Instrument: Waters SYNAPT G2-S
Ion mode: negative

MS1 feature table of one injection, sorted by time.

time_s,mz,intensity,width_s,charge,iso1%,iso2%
161,485.280,2.1e2,107,-,-,-
161,267.197,2.1e2,82,-,-,-
161,182.082,2.0e2,44,-,-,-
161,1032.589,2.0e2,41,-,-,-
161,443.303,1.8e2,23,-,-,-
161,229.090,1.8e2,70,-,-,-
161,215.165,1.8e2,43,-,-,-
161,180.912,1.6e2,50,-,-,-
161,243.180,1.6e2,29,-,-,-
164,805.410,5.1e2,119,-,-,-
164,270.211,3.6e2,29,-,-,-
164,455.145,2.6e2,151,-,-,-
164,197.026,1.6e2,26,-,-,-
167,1064.652,3.6e2,93,-,-,-
167,287.224,2.7e2,174,-,-,-
167,176.959,2.6e2,37,-,-,-
167,621.016,2.6e2,32,-,-,-
167,327.255,2.5e2,113,-,-,-
167,354.218,2.4e2,200,-,-,-
167,429.155,2.3e2,32,-,-,-
167,1017.660,2.2e2,116,-,-,-
167,397.163,2.1e2,44,-,-,-
167,415.323,1.9e2,21,-,-,-
170,349.240,4.8e2,20,-,-,-
170,1063.670,3.3e2,26,-,-,-
170,379.178,2.9e2,64,-,-,-
170,129.976,2.7e2,110,-,-,-
170,323.162,2.5e2,64,-,-,-
170,411.182,2.5e2,35,-,-,-
170,223.027,2.3e2,75,-,-,-
170,168.923,2.3e2,17,-,-,-
170,621.331,2.1e2,52,-,-,-
170,571.350,1.9e2,32,-,-,-
170,964.654,1.9e2,23,-,-,-
170,485.288,1.8e2,20,-,-,-
170,329.231,1.8e2,49,-,-,-
170,378.919,1.6e2,23,-,-,-
173,383.142,2.6e2,32,-,-,-
173,193.089,2.6e2,55,-,-,-
173,239.092,1.7e2,29,-,-,-
173,407.250,1.5e2,20,-,-,-
178,144.982,2.8e2,82,-,-,-
178,166.955,2.5e2,90,-,-,-
178,455.258,2.1e2,38,-,-,-
178,183.103,2.0e2,58,-,-,-
178,113.926,1.8e2,26,-,-,-
178,213.113,1.8e2,35,-,-,-
181,313.177,3.1e2,35,-,-,-
181,622.317,2.1e2,23,-,-,-
181,223.100,1.9e2,35,-,-,-
181,68.996,1.9e2,44,-,-,-
184,182.010,2.1e2,38,-,-,-
184,441.202,1.8e2,61,-,-,-
184,347.117,1.7e2,17,-,-,-
184,179.882,1.5e2,29,-,-,-
187,235.926,3.0e2,197,-,-,-
187,716.478,2.4e2,23,-,-,-
187,153.973,2.3e2,35,-,-,-
187,579.243,2.2e2,145,-,-,-
187,293.953,2.1e2,73,-,-,-
187,140.011,1.7e2,26,-,-,-
187,338.126,1.6e2,43,-,-,-
190,401.126,2.8e2,122,-,-,-
190,343.215,2.0e2,23,-,-,-
190,325.144,1.8e2,26,-,-,-
190,327.222,1.6e2,35,-,-,-
193,240.027,2.9e2,151,-,-,-
193,124.040,2.2e2,34,-,-,-
193,369.178,1.9e2,35,-,-,-
196,67.030,1.9e2,23,-,-,-
199,385.162,2.6e2,35,-,-,-
199,271.191,2.6e2,37,-,-,-
199,185.011,2.1e2,53,-,-,-
199,182.046,1.6e2,29,-,-,-
202,323.124,2.6e2,125,-,-,-
202,267.233,2.2e2,23,-,-,-
202,323.155,2.0e2,41,-,-,-
202,267.091,1.9e2,20,-,-,-
207,258.055,2.7e2,35,-,-,-
207,666.062,2.7e2,66,-,-,-
207,283.155,2.6e2,104,-,-,-
207,612.317,2.6e2,107,-,-,-
207,243.968,2.0e2,52,-,-,-
207,225.079,2.0e2,29,-,-,-
207,134.047,1.9e2,29,-,-,-
210,298.156,3.7e2,197,-,-,-
210,277.181,3.3e2,180,-,-,-
210,413.195,3.1e2,52,-,-,-
210,489.279,2.9e2,81,-,-,-
210,199.098,2.8e2,70,-,-,-
210,128.928,2.8e2,180,-,-,-
210,424.179,2.8e2,171,-,-,-
210,365.236,2.4e2,93,-,-,-
210,295.123,2.3e2,104,-,-,-
210,459.327,2.2e2,35,-,-,-
210,114.989,2.2e2,24,-,-,-
210,290.142,2.2e2,40,-,-,-
210,243.160,2.0e2,32,-,-,-
213,183.012,6.2e2,67,-,-,-
213,379.216,3.2e2,187,-,-,-
